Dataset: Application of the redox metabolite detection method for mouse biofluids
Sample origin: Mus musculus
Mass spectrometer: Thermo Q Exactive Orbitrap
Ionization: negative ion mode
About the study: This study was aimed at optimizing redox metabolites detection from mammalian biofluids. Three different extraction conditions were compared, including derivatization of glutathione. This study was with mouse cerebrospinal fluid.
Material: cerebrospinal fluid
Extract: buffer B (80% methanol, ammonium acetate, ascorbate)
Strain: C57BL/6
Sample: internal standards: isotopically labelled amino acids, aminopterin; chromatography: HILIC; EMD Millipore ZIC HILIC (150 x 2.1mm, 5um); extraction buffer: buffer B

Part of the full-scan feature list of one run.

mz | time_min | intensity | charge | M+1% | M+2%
138.942 | 2.19 | 2.1e4 | - | - | -
253.145 | 2.19 | 2.0e4 | - | - | -
249.171 | 2.19 | 2.0e4 | - | - | -
168.013 | 2.19 | 1.7e4 | - | - | -
85.004 | 2.19 | 1.5e4 | - | - | -
260.129 | 2.19 | 1.5e4 | - | - | -
169.087 | 2.22 | 4.1e4 | - | - | -
234.158 | 2.22 | 2.6e4 | - | - | -
105.056 | 2.22 | 2.4e4 | - | - | -
163.077 | 2.22 | 2.3e4 | - | - | -
153.992 | 2.22 | 2.1e4 | - | - | -
167.058 | 2.22 | 2.0e4 | - | - | -
151.051 | 2.22 | 1.8e4 | - | - | -
345.047 | 2.22 | 1.5e4 | - | - | -
270.062 | 2.24 | 5.3e4 | - | - | -
238.036 | 2.24 | 3.5e4 | - | - | -
89.043 | 2.24 | 8.2e4 | - | - | -
151.077 | 2.24 | 3.1e4 | - | - | -
159.103 | 2.24 | 2.6e4 | - | - | -
144.976 | 2.24 | 2.0e4 | - | - | -
123.009 | 2.24 | 1.9e4 | - | - | -
225.150 | 2.24 | 1.8e4 | - | - | -
315.291 | 2.24 | 1.7e4 | - | - | -
101.043 | 2.24 | 1.6e4 | - | - | -
381.374 | 2.24 | 1.5e4 | - | - | -
134.047 | 2.27 | 4.2e4 | - | - | -
347.062 | 2.27 | 4.0e4 | - | - | -
173.118 | 2.27 | 2.2e4 | - | - | -
225.008 | 2.27 | 2.0e4 | - | - | -
321.896 | 2.27 | 2.0e4 | - | - | -
123.045 | 2.27 | 1.7e4 | - | - | -
207.103 | 2.27 | 1.6e4 | - | - | -
156.007 | 2.29 | 3.0e4 | - | - | -
112.040 | 2.29 | 2.0e4 | - | - | -
105.989 | 2.29 | 1.8e4 | - | - | -
153.031 | 2.29 | 1.6e4 | - | - | -
226.181 | 2.29 | 1.5e4 | - | - | -
259.046 | 2.32 | 7.4e4 | - | - | -
262.057 | 2.32 | 6.2e4 | - | - | -
72.993 | 2.32 | 2.6e4 | - | - | -
207.058 | 2.32 | 2.4e4 | - | - | -
213.015 | 2.32 | 2.3e4 | - | - | -
210.041 | 2.32 | 2.0e4 | - | - | -
133.014 | 2.32 | 1.9e4 | - | - | -
321.174 | 2.32 | 1.8e4 | - | - | -
283.046 | 2.32 | 1.7e4 | - | - | -
295.207 | 2.32 | 1.5e4 | - | - | -
404.084 | 2.34 | 1.7e4 | - | - | -
229.035 | 2.34 | 7.8e4 | - | - | -
146.966 | 2.34 | 6.4e4 | - | - | -
158.046 | 2.34 | 4.4e4 | - | - | -
151.999 | 2.34 | 3.7e4 | - | - | -
197.958 | 2.34 | 2.5e4 | - | - | -
166.015 | 2.34 | 2.4e4 | - | - | -
289.057 | 2.34 | 2.2e4 | - | - | -
346.042 | 2.34 | 1.5e4 | - | - | -
192.103 | 2.34 | 1.5e4 | - | - | -
121.066 | 2.37 | 1.5e4 | - | - | -
184.025 | 2.39 | 7.7e4 | - | - | -
188.057 | 2.39 | 3.6e4 | - | - | -
199.025 | 2.39 | 3.2e4 | - | - | -
168.030 | 2.39 | 3.1e4 | - | - | -
185.028 | 2.39 | 2.6e4 | - | - | -
126.020 | 2.39 | 2.5e4 | - | - | -
116.035 | 2.39 | 2.4e4 | - | - | -
244.046 | 2.39 | 2.2e4 | - | - | -
286.057 | 2.39 | 2.1e4 | - | - | -
228.160 | 2.39 | 1.8e4 | - | - | -
219.940 | 2.39 | 1.5e4 | - | - | -
333.047 | 2.42 | 7.1e4 | 1 | 15 | -
226.036 | 2.42 | 6.5e4 | - | - | -
196.011 | 2.42 | 4.3e4 | - | - | -
232.925 | 2.42 | 4.0e4 | - | - | -
287.041 | 2.42 | 3.7e4 | - | - | -
149.061 | 2.42 | 2.4e4 | - | - | -
394.966 | 2.42 | 2.0e4 | - | - | -
297.280 | 2.42 | 1.9e4 | - | - | -
113.097 | 2.42 | 1.9e4 | - | - | -
235.007 | 2.42 | 1.8e4 | - | - | -
257.030 | 2.42 | 1.8e4 | - | - | -
398.073 | 2.42 | 1.8e4 | - | - | -
223.077 | 2.42 | 1.7e4 | - | - | -
197.155 | 2.42 | 1.7e4 | - | - | -
224.028 | 2.42 | 1.6e4 | - | - | -
303.036 | 2.44 | 6.1e4 | - | - | -
112.986 | 2.44 | 7.7e4 | - | - | -
145.014 | 2.44 | 6.4e4 | - | - | -
196.025 | 2.44 | 4.3e4 | - | - | -
193.026 | 2.44 | 3.7e4 | - | - | -
213.964 | 2.44 | 3.4e4 | - | - | -
309.101 | 2.44 | 2.6e4 | - | - | -
298.057 | 2.44 | 2.4e4 | - | - | -
234.062 | 2.44 | 2.4e4 | - | - | -
206.163 | 2.44 | 2.3e4 | - | - | -
167.038 | 2.44 | 2.2e4 | - | - | -
125.097 | 2.44 | 2.2e4 | - | - | -
145.087 | 2.44 | 2.1e4 | - | - | -
188.093 | 2.44 | 1.7e4 | - | - | -
239.129 | 2.44 | 1.7e4 | - | - | -
221.082 | 2.44 | 1.5e4 | - | - | -
293.051 | 2.47 | 7.5e4 | - | - | -
93.019 | 2.47 | 3.1e4 | - | - | -
190.145 | 2.47 | 1.9e4 | - | - | -
311.052 | 2.47 | 1.6e4 | - | - | -
163.040 | 2.47 | 1.6e4 | - | - | -
314.052 | 2.47 | 1.5e4 | - | - | -
259.955 | 2.47 | 1.5e4 | - | - | -
273.025 | 2.49 | 3.6e4 | - | - | -
156.943 | 2.49 | 3.3e4 | - | - | -
180.034 | 2.49 | 2.9e4 | - | - | -
165.997 | 2.49 | 1.9e4 | - | - | -
125.024 | 2.49 | 1.9e4 | - | - | -
201.077 | 2.49 | 1.5e4 | - | - | -
169.135 | 2.49 | 1.5e4 | - | - | -
153.092 | 2.52 | 2.9e4 | - | - | -
222.915 | 2.52 | 2.4e4 | - | - | -
127.004 | 2.52 | 2.3e4 | - | - | -
251.165 | 2.52 | 1.9e4 | - | - | -
212.002 | 2.52 | 1.8e4 | - | - | -
300.036 | 2.52 | 1.7e4 | - | - | -
169.087 | 2.54 | 4.1e4 | - | - | -
182.046 | 2.57 | 6.1e4 | - | - | -
273.062 | 2.57 | 3.9e4 | - | - | -
271.046 | 2.57 | 1.5e4 | - | - | -
336.869 | 2.57 | 1.5e4 | - | - | -
236.048 | 2.59 | 2.9e4 | - | - | -
312.914 | 2.59 | 2.4e4 | - | - | -
295.265 | 2.59 | 1.9e4 | - | - | -
144.976 | 2.59 | 1.9e4 | - | - | -
316.068 | 2.59 | 1.9e4 | - | - | -
162.960 | 2.62 | 8.3e4 | - | - | -
213.004 | 2.62 | 4.4e4 | - | - | -
131.071 | 2.62 | 3.4e4 | - | - | -
136.017 | 2.62 | 3.0e4 | - | - | -
92.025 | 2.62 | 2.8e4 | - | - | -
212.057 | 2.62 | 2.7e4 | - | - | -
100.040 | 2.62 | 2.6e4 | - | - | -
227.129 | 2.62 | 2.0e4 | - | - | -
173.046 | 2.62 | 1.8e4 | - | - | -
109.030 | 2.62 | 1.6e4 | - | - | -
86.025 | 2.62 | 1.5e4 | - | - | -
183.139 | 2.62 | 1.5e4 | - | - | -
152.983 | 2.64 | 8.5e4 | - | - | -
298.943 | 2.64 | 5.6e4 | - | - | -
153.031 | 2.64 | 5.0e4 | - | - | -
134.047 | 2.64 | 3.7e4 | - | - | -
139.051 | 2.64 | 3.4e4 | - | - | -
285.025 | 2.64 | 1.7e4 | - | - | -
172.025 | 2.64 | 1.7e4 | - | - | -
221.155 | 2.67 | 2.5e4 | - | - | -
170.082 | 2.67 | 2.1e4 | - | - | -
277.217 | 2.67 | 1.6e4 | - | - | -
97.030 | 2.67 | 1.6e4 | - | - | -
141.020 | 2.67 | 1.5e4 | - | - | -
149.001 | 2.69 | 6.5e4 | - | - | -
254.031 | 2.69 | 1.6e4 | - | - | -
341.115 | 2.69 | 1.6e4 | - | - | -
192.103 | 2.69 | 1.6e4 | - | - | -
165.056 | 2.69 | 1.5e4 | - | - | -
161.046 | 2.72 | 4.6e4 | - | - | -
125.097 | 2.72 | 2.3e4 | - | - | -
152.044 | 2.72 | 2.1e4 | - | - | -
212.002 | 2.72 | 1.9e4 | - | - | -
297.025 | 2.74 | 1.7e4 | - | - | -
226.036 | 2.75 | 6.8e4 | - | - | -
258.062 | 2.75 | 5.8e4 | - | - | -
229.035 | 2.75 | 5.1e4 | - | - | -
298.943 | 2.75 | 3.3e4 | - | - | -
242.031 | 2.75 | 3.1e4 | - | - | -
261.025 | 2.75 | 2.7e4 | - | - | -
221.182 | 2.75 | 2.6e4 | - | - | -
167.038 | 2.75 | 2.4e4 | - | - | -
123.020 | 2.75 | 1.7e4 | - | - | -
238.036 | 2.77 | 4.0e4 | - | - | -
243.051 | 2.77 | 3.4e4 | - | - | -
247.046 | 2.77 | 2.7e4 | - | - | -
310.042 | 2.77 | 2.4e4 | - | - | -
224.020 | 2.77 | 2.3e4 | - | - | -
112.040 | 2.77 | 2.3e4 | - | - | -
346.042 | 2.77 | 2.2e4 | - | - | -
126.020 | 2.77 | 2.2e4 | - | - | -
138.942 | 2.77 | 2.2e4 | - | - | -
286.057 | 2.77 | 2.0e4 | - | - | -
109.030 | 2.77 | 1.9e4 | - | - | -
327.191 | 2.77 | 1.6e4 | - | - | -
236.079 | 2.77 | 1.5e4 | - | - | -
233.103 | 2.77 | 1.5e4 | - | - | -
313.165 | 2.80 | 3.0e4 | - | - | -
116.035 | 2.80 | 1.8e4 | - | - | -
86.025 | 2.80 | 1.6e4 | - | - | -
123.045 | 2.80 | 1.6e4 | - | - | -
173.118 | 2.82 | 2.5e4 | - | - | -
159.103 | 2.82 | 2.4e4 | - | - | -
226.072 | 2.82 | 1.6e4 | - | - | -
185.118 | 2.85 | 4.1e4 | - | - | -
170.046 | 2.85 | 4.0e4 | - | - | -
305.052 | 2.85 | 3.3e4 | - | - | -
157.062 | 2.85 | 2.7e4 | - | - | -
133.014 | 2.85 | 2.2e4 | - | - | -
212.075 | 2.85 | 1.9e4 | - | - | -
251.096 | 2.85 | 1.9e4 | - | - | -
173.046 | 2.85 | 1.8e4 | - | - | -
196.025 | 2.85 | 1.6e4 | - | - | -
326.052 | 2.85 | 1.6e4 | - | - | -
332.063 | 2.85 | 1.5e4 | - | - | -
298.943 | 2.87 | 5.3e4 | - | - | -
269.030 | 2.87 | 3.5e4 | - | - | -
323.062 | 2.87 | 3.2e4 | - | - | -
200.020 | 2.87 | 2.8e4 | - | - | -
194.940 | 2.87 | 2.6e4 | - | - | -
141.056 | 2.87 | 2.4e4 | - | - | -
236.105 | 2.87 | 2.2e4 | - | - | -
257.925 | 2.87 | 2.2e4 | - | - | -
188.986 | 2.87 | 2.2e4 | - | - | -
330.047 | 2.87 | 2.1e4 | - | - | -
272.041 | 2.87 | 1.9e4 | - | - | -
180.989 | 2.87 | 1.8e4 | - | - | -
139.077 | 2.87 | 1.7e4 | - | - | -
395.390 | 2.87 | 1.7e4 | - | - | -
404.084 | 2.87 | 1.7e4 | - | - | -
275.013 | 2.87 | 1.5e4 | - | - | -
273.025 | 2.90 | 5.7e4 | - | - | -
220.147 | 2.90 | 4.2e4 | - | - | -
169.087 | 2.90 | 2.9e4 | - | - | -
277.057 | 2.90 | 2.3e4 | - | - | -
187.061 | 2.90 | 2.2e4 | - | - | -
157.051 | 2.90 | 2.2e4 | - | - | -
219.940 | 2.90 | 1.8e4 | - | - | -
297.280 | 2.90 | 1.7e4 | - | - | -
168.012 | 2.90 | 1.6e4 | - | - | -
270.062 | 2.90 | 1.6e4 | - | - | -
255.051 | 2.92 | 2.3e4 | - | - | -
233.030 | 2.92 | 8.8e4 | - | - | -
186.041 | 2.92 | 5.9e4 | - | - | -
242.067 | 2.92 | 2.4e4 | - | - | -
133.066 | 2.92 | 2.4e4 | - | - | -
197.155 | 2.92 | 1.8e4 | - | - | -
242.176 | 2.92 | 1.8e4 | - | - | -
213.150 | 2.92 | 1.7e4 | - | - | -
130.993 | 2.92 | 1.7e4 | - | - | -
145.087 | 2.92 | 1.6e4 | - | - | -
172.025 | 2.95 | 5.9e4 | - | - | -
213.041 | 2.95 | 2.5e4 | - | - | -
224.028 | 2.95 | 1.6e4 | - | - | -
157.007 | 2.97 | 8.3e4 | - | - | -
125.024 | 2.97 | 2.8e4 | - | - | -
96.009 | 2.97 | 2.7e4 | - | - | -
98.996 | 2.97 | 2.7e4 | - | - | -
169.087 | 2.97 | 2.5e4 | - | - | -
185.046 | 2.97 | 2.2e4 | - | - | -
221.118 | 2.97 | 1.8e4 | - | - | -
157.067 | 2.97 | 1.7e4 | - | - | -
291.036 | 2.99 | 3.3e4 | - | - | -
190.036 | 3.00 | 7.5e4 | - | - | -
125.061 | 3.00 | 2.3e4 | - | - | -
167.038 | 3.00 | 2.2e4 | - | - | -
386.073 | 3.00 | 2.1e4 | - | - | -
257.067 | 3.02 | 4.0e4 | - | - | -
123.045 | 3.02 | 1.9e4 | - | - | -
102.064 | 3.02 | 1.9e4 | - | - | -
166.044 | 3.02 | 1.6e4 | - | - | -
93.019 | 3.05 | 2.9e4 | - | - | -
211.025 | 3.05 | 2.3e4 | - | - | -
236.174 | 3.05 | 1.6e4 | - | - | -
303.036 | 3.07 | 3.5e4 | - | - | -
137.905 | 3.07 | 2.6e4 | - | - | -
197.958 | 3.07 | 2.4e4 | - | - | -
223.798 | 3.07 | 2.4e4 | - | - | -
214.833 | 3.07 | 2.4e4 | - | - | -
157.025 | 3.07 | 2.4e4 | - | - | -
225.150 | 3.07 | 2.1e4 | - | - | -
156.943 | 3.07 | 2.0e4 | - | - | -
167.058 | 3.07 | 2.0e4 | - | - | -
212.835 | 3.07 | 1.9e4 | - | - | -
77.970 | 3.07 | 1.8e4 | - | - | -
225.040 | 3.07 | 1.7e4 | - | - | -
138.942 | 3.07 | 1.7e4 | - | - | -
166.051 | 3.07 | 1.7e4 | - | - | -
297.073 | 3.09 | 4.6e4 | - | - | -
105.936 | 3.10 | 8.8e4 | - | - | -
116.935 | 3.10 | 7.9e4 | - | - | -
132.929 | 3.10 | 7.7e4 | - | - | -
107.934 | 3.10 | 4.7e4 | - | - | -
142.051 | 3.10 | 4.5e4 | - | - | -
132.868 | 3.10 | 4.1e4 | - | - | -
125.900 | 3.10 | 3.9e4 | - | - | -
194.869 | 3.10 | 3.4e4 | - | - | -
262.057 | 3.10 | 3.2e4 | - | - | -
196.867 | 3.10 | 3.2e4 | - | - | -
183.898 | 3.10 | 2.4e4 | - | - | -
145.087 | 3.10 | 2.2e4 | - | - | -
302.052 | 3.10 | 1.9e4 | - | - | -
153.992 | 3.10 | 1.9e4 | - | - | -
243.015 | 3.10 | 1.8e4 | - | - | -
321.896 | 3.10 | 1.8e4 | - | - | -
97.030 | 3.10 | 1.7e4 | - | - | -
400.869 | 3.10 | 1.6e4 | - | - | -
146.926 | 3.10 | 1.5e4 | - | - | -
315.291 | 3.10 | 1.5e4 | - | - | -
117.056 | 3.12 | 8.1e4 | - | - | -
93.019 | 3.12 | 3.1e4 | - | - | -
194.940 | 3.12 | 2.5e4 | - | - | -
225.796 | 3.12 | 1.7e4 | - | - | -
464.991 | 3.12 | 1.6e4 | - | - | -
94.038 | 3.12 | 1.5e4 | - | - | -
173.009 | 3.15 | 4.1e4 | - | - | -
167.046 | 3.15 | 2.8e4 | - | - | -
213.143 | 3.15 | 1.8e4 | - | - | -
125.061 | 3.17 | 2.4e4 | - | - | -
141.019 | 3.17 | 2.4e4 | - | - | -
292.068 | 3.17 | 2.4e4 | - | - | -
96.970 | 3.17 | 2.0e4 | - | - | -
173.118 | 3.17 | 1.8e4 | - | - | -
156.943 | 3.17 | 1.6e4 | - | - | -
127.015 | 3.17 | 1.5e4 | - | - | -
189.029 | 3.20 | 5.0e4 | - | - | -
170.082 | 3.20 | 2.2e4 | - | - | -
275.013 | 3.20 | 1.6e4 | - | - | -
299.997 | 3.22 | 6.3e4 | - | - | -
228.015 | 3.22 | 3.9e4 | - | - | -
299.042 | 3.22 | 3.9e4 | - | - | -
121.041 | 3.22 | 3.4e4 | - | - | -
127.004 | 3.22 | 3.3e4 | - | - | -
317.052 | 3.22 | 3.0e4 | - | - | -
377.037 | 3.22 | 2.8e4 | - | - | -
240.051 | 3.22 | 2.2e4 | - | - | -
196.062 | 3.22 | 2.0e4 | - | - | -
112.040 | 3.22 | 1.9e4 | - | - | -
292.192 | 3.22 | 1.8e4 | - | - | -
302.052 | 3.22 | 1.6e4 | - | - | -
236.979 | 3.22 | 1.6e4 | - | - | -
201.041 | 3.22 | 1.6e4 | - | - | -
295.265 | 3.22 | 1.5e4 | - | - | -
314.052 | 3.22 | 1.5e4 | - | - | -
130.999 | 3.25 | 7.1e4 | - | - | -
143.035 | 3.25 | 6.6e4 | - | - | -
293.143 | 3.25 | 1.7e4 | - | - | -
325.068 | 3.25 | 1.5e4 | - | - | -
169.087 | 3.27 | 3.5e4 | - | - | -
186.017 | 3.27 | 3.4e4 | - | - | -
261.025 | 3.27 | 3.0e4 | - | - | -
191.020 | 3.30 | 7.4e4 | - | - | -
283.057 | 3.30 | 5.7e4 | - | - | -
353.201 | 3.30 | 4.2e4 | - | - | -
298.943 | 3.30 | 3.6e4 | - | - | -
202.036 | 3.30 | 3.6e4 | - | - | -
330.047 | 3.30 | 2.6e4 | - | - | -
267.144 | 3.30 | 2.5e4 | - | - | -
212.075 | 3.30 | 2.1e4 | - | - | -
149.061 | 3.30 | 1.9e4 | - | - | -
182.046 | 3.30 | 1.7e4 | - | - | -
105.960 | 3.30 | 1.7e4 | - | - | -
424.931 | 3.30 | 1.6e4 | - | - | -
119.035 | 3.32 | 5.6e4 | - | - | -
288.956 | 3.32 | 5.1e4 | - | - | -
133.066 | 3.32 | 2.4e4 | - | - | -
214.036 | 3.32 | 2.1e4 | - | - | -
138.056 | 3.32 | 2.0e4 | - | - | -
358.959 | 3.32 | 1.6e4 | - | - | -
372.972 | 3.32 | 1.6e4 | - | - | -
373.042 | 3.35 | 5.6e4 | - | - | -
313.057 | 3.35 | 5.6e4 | - | - | -
233.191 | 3.35 | 2.4e4 | - | - | -
228.052 | 3.35 | 2.4e4 | - | - | -
136.974 | 3.35 | 2.2e4 | - | - | -
405.029 | 3.35 | 1.9e4 | - | - | -
168.013 | 3.35 | 1.7e4 | - | - | -
204.023 | 3.35 | 1.6e4 | - | - | -
233.030 | 3.37 | 2.9e4 | - | - | -
252.995 | 3.37 | 2.2e4 | - | - | -
213.002 | 3.37 | 2.2e4 | - | - | -
159.103 | 3.37 | 2.0e4 | - | - | -
201.113 | 3.37 | 2.0e4 | - | - | -
123.020 | 3.40 | 1.8e4 | - | - | -
269.031 | 3.40 | 1.8e4 | - | - | -
222.984 | 3.40 | 1.6e4 | - | - | -
179.994 | 3.42 | 4.7e4 | - | - | -
155.994 | 3.42 | 3.5e4 | - | - | -
140.036 | 3.42 | 3.4e4 | - | - | -
111.045 | 3.42 | 3.0e4 | - | - | -
92.026 | 3.42 | 2.9e4 | - | - | -
105.056 | 3.42 | 2.5e4 | - | - | -
345.047 | 3.42 | 2.2e4 | - | - | -
142.051 | 3.42 | 1.9e4 | - | - | -
123.045 | 3.42 | 1.9e4 | - | - | -
151.077 | 3.42 | 1.9e4 | - | - | -
275.041 | 3.42 | 1.9e4 | - | - | -
166.066 | 3.42 | 1.8e4 | - | - | -
334.079 | 3.42 | 1.6e4 | - | - | -
271.046 | 3.44 | 3.1e4 | - | - | -
139.077 | 3.45 | 7.2e4 | - | - | -
93.019 | 3.45 | 3.7e4 | - | - | -
316.068 | 3.45 | 3.2e4 | - | - | -
187.062 | 3.45 | 2.7e4 | - | - | -
213.144 | 3.45 | 2.2e4 | - | - | -
168.030 | 3.45 | 2.0e4 | - | - | -
167.038 | 3.45 | 2.0e4 | - | - | -
152.044 | 3.45 | 1.7e4 | - | - | -
232.925 | 3.47 | 3.3e4 | - | - | -
108.009 | 3.47 | 2.0e4 | - | - | -
